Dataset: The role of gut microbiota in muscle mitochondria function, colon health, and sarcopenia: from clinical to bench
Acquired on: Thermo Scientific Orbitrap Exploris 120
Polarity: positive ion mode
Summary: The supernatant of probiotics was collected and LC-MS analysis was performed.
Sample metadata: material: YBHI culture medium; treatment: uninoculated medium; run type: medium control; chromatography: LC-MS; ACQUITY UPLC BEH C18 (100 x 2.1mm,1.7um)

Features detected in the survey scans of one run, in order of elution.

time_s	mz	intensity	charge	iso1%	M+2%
269	205.1	1.3e6	1	10	-
269	598.3	7.2e5	1	25	-
269	887.4	7.1e5	1	47	17
269	768.4	5.8e5	-	-	-
269	487.2	5.5e5	-	-	-
269	452.7	5.5e5	-	-	-
269	768.9	5.5e5	-	-	-
269	291.2	4.7e5	-	-	-
269	519.2	3.3e5	-	-	-
269	528.1	3.2e5	-	-	-
269	493.7	2.5e5	-	-	-
269	672.3	2.4e5	-	-	-
270	654.2	1.7e6	1	31	8
270	333.2	1.5e6	1	13	-
270	410.2	1.1e6	1	20	17
270	405.2	9.5e5	-	-	-
270	553.3	9.5e5	1	18	-
270	681.3	8.8e5	1	35	-
270	413.8	6.7e5	-	-	-
270	617.8	6.2e5	1	21	-
270	699.8	5.6e5	1	32	-
270	420.2	5.4e5	-	-	-
270	670.1	5.3e5	1	27	-
270	511.2	4.8e5	1	25	-
270	481.2	4.4e5	-	-	-
270	700.3	3.5e5	-	-	-
270	351.7	3.4e5	-	-	-
270	614.2	3.3e5	-	-	-
270	604.3	3.3e5	1	43	-
270	453.2	3.3e5	-	-	-
270	500.3	2.8e5	-	-	-
270	374.1	2.6e5	-	-	-
270	570.8	2.4e5	-	-	-
270	481.7	2.4e5	-	-	-
271	728.4	1.5e6	1	37	28
271	618.3	1.4e6	-	-	-
271	366.2	1.3e6	-	-	-
271	728.9	1.1e6	1	21	-
271	75.0	1.1e6	-	-	-
271	442.3	8.5e5	-	-	-
271	414.1	8.2e5	1	15	-
271	697.3	7.5e5	1	31	-
271	352.1	6.5e5	-	-	-
271	466.2	6.5e5	-	-	-
271	633.3	5.8e5	-	-	-
271	553.8	5.2e5	-	-	-
271	764.9	3.7e5	-	-	-
271	281.1	3.4e5	-	-	-
271	765.4	3.0e5	-	-	-
271	688.3	2.7e5	-	-	-
271	522.8	2.6e5	-	-	-
271	220.6	2.5e5	-	-	-
271	330.7	2.4e5	-	-	-
271	551.2	1.6e6	1	18	-
271	777.4	8.0e5	1	35	-
271	233.1	7.5e5	-	-	-
271	777.9	6.8e5	-	-	-
271	429.7	5.7e5	-	-	-
271	565.1	5.0e5	-	-	-
271	446.2	5.0e5	-	-	-
271	414.3	3.2e5	1	38	-
271	626.8	3.0e5	-	-	-
271	451.2	3.0e5	-	-	-
271	228.1	3.0e5	-	-	-
271	838.4	2.8e5	-	-	-
272	624.3	1.3e6	1	37	-
272	847.3	1.2e6	1	36	-
272	438.7	1.1e6	1	23	-
272	396.2	8.7e5	-	-	-
272	752.9	4.3e5	-	-	-
272	737.2	3.9e5	-	-	-
272	444.2	3.5e5	-	-	-
272	631.3	2.8e5	-	-	-
273	465.2	1.3e6	-	-	-
273	770.3	7.7e5	1	38	-
273	523.8	6.2e5	-	-	-
273	565.3	5.6e5	-	-	-
273	939.4	4.2e5	-	-	-
273	509.2	4.1e5	-	-	-
273	687.3	3.4e5	-	-	-
273	288.2	3.4e5	-	-	-
273	524.2	3.4e5	-	-	-
273	565.8	3.0e5	-	-	-
273	868.3	2.5e5	1	44	-
273	1090.4	2.5e5	1	54	-
273	542.2	1.8e6	1	20	-
273	406.1	1.6e6	1	17	-
273	493.2	1.4e6	-	-	-
273	622.2	1.4e6	-	-	-
273	507.2	1.1e6	1	24	-
273	975.3	1.1e6	1	38	-
273	573.3	9.7e5	1	31	-
273	508.7	7.2e5	-	-	-
273	644.3	3.5e5	-	-	-
273	301.2	3.4e5	-	-	-
273	669.1	3.3e5	-	-	-
274	424.1	8.8e5	-	-	-
274	476.7	8.6e5	-	-	-
274	301.7	6.9e5	-	-	-
274	290.1	6.7e5	-	-	-
274	423.2	5.7e5	-	-	-
274	602.3	4.8e5	-	-	-
274	392.1	3.6e5	-	-	-
274	952.4	3.3e5	-	-	-
274	970.4	3.3e5	-	-	-
274	969.9	3.2e5	1	56	-
274	591.8	2.9e5	-	-	-
274	447.2	2.6e5	-	-	-
274	372.2	2.5e5	-	-	-
275	753.3	1.4e6	1	28	-
275	711.3	1.4e6	1	32	-
275	570.3	1.3e6	1	26	-
275	753.8	9.6e5	1	15	-
275	831.4	5.4e5	1	51	-
275	437.2	5.1e5	-	-	-
275	486.3	4.7e5	-	-	-
275	1103.4	4.5e5	-	-	-
275	532.8	4.4e5	-	-	-
275	764.3	3.8e5	-	-	-
275	642.2	3.7e5	-	-	-
275	304.2	3.0e5	-	-	-
275	700.3	2.6e5	-	-	-
275	494.8	2.5e5	-	-	-
275	316.2	2.4e6	1	9	-
275	710.3	9.4e5	-	-	-
275	977.4	9.1e5	1	49	-
275	316.7	8.4e5	-	-	-
275	635.3	7.5e5	-	-	-
275	591.3	6.2e5	-	-	-
275	837.3	6.2e5	-	-	-
275	831.9	4.2e5	-	-	-
275	978.9	3.9e5	-	-	-
275	827.3	3.5e5	-	-	-
275	520.2	3.2e5	-	-	-
276	849.3	3.0e6	1	36	12
276	505.2	1.9e6	1	28	-
276	890.3	1.3e6	1	29	-
276	745.3	1.0e6	1	36	-
276	489.2	9.9e5	-	-	-
276	805.8	5.5e5	-	-	-
276	803.4	5.3e5	1	36	-
276	489.7	5.0e5	-	-	-
276	479.2	4.8e5	1	22	-
276	806.3	4.4e5	-	-	-
276	514.7	4.1e5	-	-	-
276	417.2	3.1e5	-	-	-
276	601.2	3.0e5	-	-	-
276	705.3	2.6e5	-	-	-
276	669.3	2.6e5	-	-	-
276	426.7	2.5e5	-	-	-
276	587.2	2.5e5	-	-	-
276	805.3	2.4e5	-	-	-
277	495.8	6.5e5	1	17	-
277	487.2	5.7e5	-	-	-
277	325.1	4.2e5	-	-	-
277	566.2	4.1e5	1	24	-
277	767.3	3.4e5	-	-	-
277	319.2	3.4e5	-	-	-
277	418.7	3.1e5	-	-	-
277	496.3	2.5e5	-	-	-
277	527.2	9.2e5	1	18	-
277	542.3	7.9e5	1	30	-
277	648.2	4.5e5	-	-	-
277	229.6	4.4e5	-	-	-
277	253.6	4.2e5	-	-	-
277	423.2	3.4e5	-	-	-
277	222.6	3.3e5	-	-	-
277	444.3	3.0e5	-	-	-
277	816.9	2.5e5	-	-	-
277	436.6	2.5e5	-	-	-
277	294.7	2.4e5	-	-	-
277	679.3	2.4e5	-	-	-
278	623.2	3.0e6	1	23	-
278	396.2	1.9e6	1	11	16
278	817.4	1.4e6	1	34	-
278	817.9	1.2e6	1	18	-
278	396.7	7.3e5	-	-	-
278	600.3	6.8e5	-	-	-
278	909.4	5.7e5	1	47	27
278	447.3	4.5e5	-	-	-
279	507.3	9.2e5	-	-	-
279	1009.9	7.5e5	1	55	-
279	333.2	6.4e5	-	-	-
279	1010.4	5.8e5	1	42	-
279	750.3	4.0e5	-	-	-
279	755.2	3.1e5	1	26	-
279	751.3	1.4e6	1	34	-
279	1019.4	1.1e6	1	22	-
279	1018.9	1.1e6	1	52	-
279	521.2	7.5e5	-	-	-
279	627.8	5.7e5	-	-	-
279	507.8	4.6e5	-	-	-
279	418.9	3.6e5	-	-	-
279	557.8	3.6e5	-	-	-
279	628.3	3.2e5	-	-	-
279	795.4	3.2e5	1	38	-
279	477.3	3.0e5	1	19	-
279	427.2	2.7e5	-	-	-
279	416.2	2.5e5	-	-	-
280	655.3	9.5e5	1	8	-
280	515.1	7.7e5	-	-	-
280	655.1	5.7e5	1	13	-
280	655.6	5.6e5	1	14	-
280	873.4	5.4e5	-	-	-
280	556.2	5.4e5	-	-	-
280	430.2	4.8e5	-	-	-
280	215.6	4.5e5	-	-	-
280	873.7	3.8e5	-	-	-
280	273.2	3.3e5	-	-	-
280	655.8	3.3e5	-	-	-
280	927.4	2.4e5	1	57	-
281	706.2	2.3e6	-	-	-
281	338.2	1.6e6	1	9	-
281	409.0	9.3e5	-	-	-
281	845.8	7.6e5	1	44	-
281	402.2	7.1e5	-	-	-
281	939.9	6.7e5	1	54	-
281	846.3	6.6e5	1	19	-
281	572.3	6.0e5	-	-	-
281	940.4	5.6e5	-	-	-
281	786.3	5.0e5	1	38	-
281	338.7	4.9e5	-	-	-
281	586.3	4.3e5	-	-	-
281	1050.4	4.2e5	1	32	-
281	589.8	3.5e5	-	-	-
281	590.3	2.5e5	-	-	-
281	323.2	2.5e5	-	-	-
281	552.8	2.4e5	-	-	-
281	471.2	2.3e6	1	20	-
281	1058.9	1.3e6	1	56	-
281	1059.4	1.2e6	1	23	-
281	528.2	6.1e5	1	30	-
281	334.7	5.7e5	-	-	-
281	1049.9	4.3e5	1	71	-
281	351.7	2.6e5	-	-	-
281	366.2	2.6e5	-	-	-
281	924.4	2.5e5	1	40	-
282	387.7	7.4e5	-	-	-
282	582.2	3.1e5	-	-	-
282	388.2	3.0e5	-	-	-
282	986.8	2.8e5	-	-	-
282	987.3	2.6e5	-	-	-
282	344.7	2.4e5	-	-	-
283	259.2	1.1e6	-	-	-
283	707.2	8.7e5	1	26	-
283	475.8	6.9e5	-	-	-
283	627.3	6.5e5	-	-	-
283	272.1	5.3e5	-	-	-
283	1031.9	5.0e5	-	-	-
283	558.3	4.9e5	1	25	-
283	1031.4	4.1e5	1	59	-
283	476.3	3.6e5	-	-	-
283	446.7	2.7e5	-	-	-
283	570.8	2.6e5	-	-	-
283	517.3	1.9e6	1	28	5
283	803.0	4.6e5	-	-	-
283	967.9	4.2e5	-	-	-
283	967.4	4.1e5	1	59	-
283	802.7	3.5e5	1	36	-
283	1099.4	3.5e5	-	-	-
283	730.3	3.1e5	-	-	-
283	711.7	3.0e5	-	-	-
283	711.3	2.9e5	-	-	-
283	730.0	2.8e5	-	-	-
283	1098.9	2.7e5	1	65	-
283	803.4	2.6e5	-	-	-
283	599.3	2.5e5	-	-	-
283	496.3	2.4e5	-	-	-
283	823.4	2.4e5	-	-	-
284	694.3	5.9e5	-	-	-
284	694.6	3.9e5	-	-	-
284	555.7	3.8e5	-	-	-
284	694.1	3.5e5	-	-	-
284	555.5	3.1e5	-	-	-
284	694.8	2.7e5	-	-	-
285	133.1	3.3e6	1	5	-
285	714.6	9.2e5	-	-	-
285	714.8	8.5e5	-	-	-
285	115.1	7.5e5	-	-	-
285	714.3	5.1e5	-	-	-
285	715.1	4.8e5	-	-	-
285	597.3	4.1e5	-	-	-
285	291.2	3.7e5	-	-	-
285	597.8	2.4e5	-	-	-
285	278.2	5.0e5	-	-	-
285	600.3	5.0e5	-	-	-
285	250.2	4.7e5	-	-	-
285	229.6	3.3e5	-	-	-
285	340.2	2.8e5	-	-	-
286	443.2	2.4e6	-	-	-
286	497.9	1.2e6	-	-	-
286	498.3	9.4e5	-	-	-
286	289.1	8.6e5	1	10	-
286	666.8	8.4e5	1	31	-
286	667.3	5.7e5	-	-	-
286	718.6	5.2e5	-	-	-
286	600.0	3.7e5	-	-	-
286	718.8	3.5e5	-	-	-
286	718.4	3.3e5	-	-	-
286	515.3	2.7e5	-	-	-
286	230.6	2.7e5	-	-	-
286	726.4	2.6e5	-	-	-
287	279.2	1.2e6	-	-	-
287	264.2	8.7e5	-	-	-
287	216.6	7.9e5	-	-	-
287	432.3	3.5e5	-	-	-
287	498.6	3.5e5	-	-	-
287	473.2	3.0e5	-	-	-
287	228.1	2.9e5	-	-	-
287	279.7	2.5e5	-	-	-
287	319.1	3.3e6	-	-	-
287	238.2	2.1e6	-	-	-
287	251.1	1.1e6	-	-	-
287	265.2	5.1e5	-	-	-
287	114.1	3.0e5	-	-	-
288	224.1	1.1e6	-	-	-
288	188.1	1.0e6	-	-	-
288	268.2	8.8e5	-	-	-
288	308.2	7.2e5	-	-	-
288	298.2	4.8e5	-	-	-
288	545.3	3.6e5	-	-	-
288	269.2	3.0e5	-	-	-
288	404.2	2.5e5	-	-	-
288	615.3	2.4e5	-	-	-
289	523.3	2.4e6	1	20	-
289	157.1	1.9e6	-	-	-
289	697.4	1.2e6	-	-	-
289	795.4	7.6e5	-	-	-
289	371.2	7.4e5	-	-	-
289	112.1	6.3e5	-	-	-
289	372.2	5.1e5	-	-	-
289	969.5	3.8e5	-	-	-
289	197.1	1.6e6	-	-	-
289	266.7	1.4e6	-	-	-
289	621.3	8.4e5	-	-	-
289	292.2	8.2e5	-	-	-
289	219.1	5.7e5	-	-	-
289	254.2	3.2e5	-	-	-
289	267.2	2.5e5	-	-	-
290	72.1	7.1e5	-	-	-
290	643.3	3.1e5	-	-	-
291	307.7	8.7e5	-	-	-
291	487.8	7.3e5	-	-	-
291	70.1	5.2e5	-	-	-
291	159.1	3.3e5	-	-	-
291	328.2	6.7e5	-	-	-
291	239.1	5.1e5	-	-	-
291	316.2	4.2e5	-	-	-
291	764.4	4.2e5	-	-	-
291	271.2	3.9e5	-	-	-
291	87.1	2.4e5	-	-	-
292	252.1	2.8e6	-	-	-
292	243.2	3.1e5	-	-	-
293	174.1	9.8e5	-	-	-
293	184.1	5.0e5	-	-	-
293	101.1	4.5e5	-	-	-
293	484.8	7.3e5	-	-	-
294	169.1	1.0e6	-	-	-
294	358.2	8.5e5	1	30	-
294	418.2	5.3e5	-	-	-
294	344.2	3.9e5	-	-	-
295	491.8	3.1e6	1	20	-
295	492.3	1.5e6	-	-	-
295	301.7	4.3e5	-	-	-
295	497.6	1.4e6	-	-	-
295	497.9	8.8e5	-	-	-
295	477.8	4.0e5	-	-	-
295	287.7	2.7e5	-	-	-
296	369.7	7.9e5	-	-	-
296	285.7	6.1e5	-	-	-
296	165.6	4.1e5	-	-	-
296	289.7	3.9e5	-	-	-
296	218.2	3.9e5	-	-	-
296	223.2	3.5e5	-	-	-
296	498.3	3.4e5	-	-	-
296	746.4	2.7e5	-	-	-
296	745.9	2.6e5	-	-	-
296	120.1	2.4e5	-	-	-
297	321.2	5.2e5	-	-	-
297	303.7	2.4e5	-	-	-
297	416.3	1.8e6	1	17	-
297	208.7	1.6e6	-	-	-
297	222.7	1.2e6	-	-	-
297	209.1	3.5e5	-	-	-
297	302.2	3.0e5	-	-	-
298	388.3	1.0e6	1	19	-
298	278.7	7.9e5	-	-	-
298	332.2	3.9e5	-	-	-
299	251.2	2.5e6	-	-	-
299	251.7	5.2e5	-	-	-
299	327.2	4.6e5	-	-	-
299	345.2	3.0e5	-	-	-
299	279.2	2.5e5	-	-	-
299	243.1	2.1e6	-	-	-
299	185.1	6.3e5	-	-	-
299	485.3	6.1e5	-	-	-
299	243.6	4.2e5	-	-	-
299	392.7	4.0e5	-	-	-
299	331.2	3.4e5	-	-	-
299	537.2	3.1e5	-	-	-
